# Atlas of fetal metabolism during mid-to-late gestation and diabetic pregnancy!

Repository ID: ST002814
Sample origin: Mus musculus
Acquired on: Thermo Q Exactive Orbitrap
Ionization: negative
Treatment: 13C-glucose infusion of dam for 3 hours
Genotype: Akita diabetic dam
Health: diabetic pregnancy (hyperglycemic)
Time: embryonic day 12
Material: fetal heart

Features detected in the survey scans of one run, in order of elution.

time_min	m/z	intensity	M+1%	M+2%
9.13	105.0178	7.6e4	-	-
9.13	134.0337	7.2e4	-	-
9.13	357.9462	7.0e4	-	-
9.13	322.0652	5.5e4	-	-
9.13	307.0062	5.5e4	-	-
9.13	238.8933	5.0e4	-	-
9.13	132.9911	4.9e4	-	-
9.13	133.0023	4.2e4	-	-
9.13	220.8826	4.2e4	-	-
9.13	135.0369	4.0e4	-	-
9.13	133.0250	4.0e4	-	-
9.13	565.0102	4.0e4	-	-
9.13	133.0210	3.8e4	-	-
9.13	543.0278	3.8e4	-	-
9.13	252.0381	3.7e4	-	-
9.13	236.9867	3.5e4	-	-
9.13	560.1379	3.2e4	-	-
9.13	320.9955	3.0e4	-	-
9.13	166.9737	2.9e4	-	-
9.13	467.0330	2.7e4	-	-
9.13	314.9790	2.7e4	-	-
9.13	139.0054	2.6e4	-	-
9.13	455.9229	2.6e4	-	-
9.13	179.0294	2.5e4	-	-
9.13	662.9867	2.4e4	-	-
9.13	404.0518	2.3e4	-	-
9.13	219.0350	2.2e4	-	-
9.13	252.9233	1.8e4	-	-
9.13	88.0025	1.6e4	-	-
9.13	253.0854	1.6e4	-	-
9.18	117.0089	2.2e5	-	-
9.18	308.0565	1.4e5	-	-
9.18	71.0124	1.3e5	-	-
9.18	254.9123	1.2e5	-	-
9.18	198.0031	1.1e5	-	-
9.18	230.9900	1.0e5	25	-
9.18	363.0183	9.7e4	-	-
9.18	182.9371	8.2e4	-	-
9.18	288.9958	6.2e4	-	-
9.18	360.0082	5.9e4	-	-
9.18	118.0123	5.8e4	-	-
9.18	252.9721	5.3e4	-	-
9.18	192.0500	4.4e4	-	-
9.18	396.9902	4.1e4	-	-
9.18	72.9916	3.4e4	-	-
9.18	205.0242	3.2e4	-	-
9.18	418.9724	3.2e4	-	-
9.18	276.9697	2.8e4	-	-
9.18	72.0156	2.4e4	-	-
9.18	252.0174	1.9e4	-	-
9.18	96.9707	1.8e4	-	-
9.18	169.0858	1.4e4	-	-
9.24	290.0355	2.2e5	-	-
9.24	200.9850	2.1e5	-	-
9.24	133.0284	1.8e5	-	-
9.24	293.0456	1.8e5	29	22
9.24	291.0389	1.7e5	-	-
9.24	292.9226	1.6e5	-	-
9.24	133.0332	5.4e4	-	-
9.24	336.8862	5.1e4	-	-
9.24	412.8809	5.0e4	-	-
9.24	133.9989	5.0e4	-	-
9.24	266.9669	4.1e4	-	-
9.24	476.9566	3.3e4	-	-
9.24	154.9950	3.0e4	-	-
9.24	229.0707	2.9e4	-	-
9.24	82.0045	2.8e4	-	-
9.24	133.0231	2.7e4	-	-
9.24	133.0045	2.5e4	-	-
9.24	96.9648	2.4e4	-	-
9.24	96.9714	2.4e4	-	-
9.24	334.8785	2.0e4	-	-
9.24	96.9425	1.9e4	-	-
9.24	180.9890	1.7e4	-	-
9.24	96.9929	1.7e4	-	-
9.24	185.1170	1.2e4	-	-
9.29	132.9960	2.2e5	-	-
9.29	216.9273	1.9e5	-	-
9.29	387.0086	1.3e5	34	29
9.29	314.9044	1.2e5	-	-
9.29	171.9993	1.2e5	-	-
9.29	146.0079	6.2e4	-	-
9.29	390.0188	5.9e4	-	-
9.29	198.9165	4.9e4	-	-
9.29	296.0555	4.4e4	-	-
9.29	406.0913	3.7e4	-	-
9.29	98.9723	2.5e4	-	-
9.29	434.8626	2.5e4	-	-
9.29	408.9903	2.3e4	-	-
9.29	162.0181	2.1e4	-	-
9.29	480.9801	2.1e4	-	-
9.29	504.0097	2.1e4	-	-
9.29	121.0134	1.5e4	-	-
9.35	377.0114	1.5e5	21	27
9.35	380.0214	5.1e4	-	-
9.35	190.9503	4.4e4	-	-
9.35	535.0350	3.7e4	-	-
9.35	497.0533	3.2e4	-	-
9.35	137.9801	2.2e4	-	-
9.35	374.0748	2.1e4	-	-
9.35	320.0459	1.6e4	-	-
9.35	321.0491	1.5e4	-	-
9.41	415.0353	1.6e5	16	-
9.41	258.9770	1.4e5	-	-
9.41	289.1145	9.9e4	29	-
9.41	304.9905	8.5e4	-	-
9.41	423.0210	6.6e4	-	-
9.41	326.9723	6.0e4	-	-
9.41	128.9838	5.9e4	-	-
9.41	135.0451	5.3e4	-	-
9.41	135.0337	4.2e4	-	-
9.41	135.0327	3.1e4	-	-
9.41	356.9537	2.8e4	-	-
9.41	411.9938	2.5e4	-	-
9.41	242.0331	2.1e4	-	-
9.41	365.9889	1.8e4	-	-
9.41	328.9360	1.6e4	-	-
9.41	293.1346	1.6e4	-	-
9.46	255.9946	1.9e5	7	9
9.46	570.0622	1.6e5	-	-
9.46	282.0194	1.0e5	49	-
9.46	307.1502	8.0e4	27	19
9.46	228.9955	7.4e4	-	-
9.46	425.0794	5.7e4	-	-
9.46	772.2163	5.7e4	27	-
9.46	285.0294	5.2e4	-	-
9.46	587.0281	5.2e4	-	-
9.46	361.0068	4.8e4	-	-
9.46	313.1702	4.4e4	-	-
9.46	283.0226	4.3e4	-	-
9.46	685.0048	4.2e4	48	-
9.46	335.1563	3.8e4	-	-
9.46	406.0326	3.2e4	-	-
9.46	184.0002	3.1e4	-	-
9.46	283.5245	2.9e4	-	-
9.46	206.9804	2.9e4	-	-
9.46	207.0449	2.7e4	-	-
9.46	593.0482	2.4e4	-	-
9.46	207.0052	2.2e4	-	-
9.46	348.9542	2.2e4	-	-
9.46	346.9465	2.1e4	-	-
9.46	284.0261	2.0e4	-	-
9.46	341.1764	1.9e4	-	-
9.46	232.8924	1.9e4	-	-
9.46	589.0348	1.9e4	-	-
9.46	663.0225	1.9e4	-	-
9.46	265.0709	1.8e4	-	-
9.46	688.0143	1.8e4	-	-
9.46	691.0241	1.8e4	-	-
9.46	590.0381	1.6e4	-	-
9.46	284.5277	1.5e4	-	-
9.46	304.9811	1.4e4	-	-
9.46	261.1488	1.4e4	-	-
9.46	763.1889	1.3e4	-	-
9.46	141.0906	1.2e4	-	-
9.51	152.0008	2.4e5	-	-
9.51	139.0134	1.4e5	-	-
9.51	183.0032	1.2e5	-	-
9.51	665.2127	7.8e4	27	-
9.51	135.0108	5.7e4	-	-
9.51	293.9682	5.2e4	-	-
9.51	391.0238	5.0e4	-	-
9.51	135.0232	3.2e4	-	-
9.51	104.0338	2.4e4	-	-
9.51	181.0244	2.2e4	-	-
9.51	126.0017	2.1e4	-	-
9.51	217.9727	1.9e4	-	-
9.51	135.0707	1.8e4	-	-
9.51	180.0035	1.2e4	-	-
9.57	536.0669	7.0e4	-	-
9.57	319.0424	6.7e4	-	-
9.57	176.0186	5.6e4	-	-
9.57	241.0109	3.6e4	-	-
9.57	197.0191	3.4e4	-	-
9.57	460.0258	2.9e4	-	-
9.57	365.0593	2.3e4	-	-
9.57	95.0236	1.7e4	-	-
9.57	155.1064	1.2e4	-	-
9.63	178.9019	4.7e4	-	-
9.63	189.0393	4.7e4	-	-
9.63	456.0197	2.7e4	-	-
9.63	384.0315	2.5e4	-	-
9.63	297.2425	1.2e4	-	-
9.63	144.9659	8.8e3	-	-
9.68	402.9935	1.8e5	15	-
9.68	527.9545	1.7e5	26	15
9.68	194.9957	1.4e5	-	-
9.68	175.0347	1.0e5	-	-
9.68	263.4746	9.6e4	25	-
9.68	467.0426	7.4e4	-	-
9.68	116.9270	4.5e4	-	-
9.68	176.0381	3.7e4	-	-
9.68	454.9749	2.8e4	-	-
9.68	603.9637	2.8e4	-	-
9.68	231.0863	2.7e4	-	-
9.68	473.0629	2.4e4	-	-
9.68	194.9048	2.1e4	-	-
9.68	394.0910	2.0e4	-	-
9.68	201.9803	1.8e4	-	-
9.68	549.9357	1.8e4	-	-
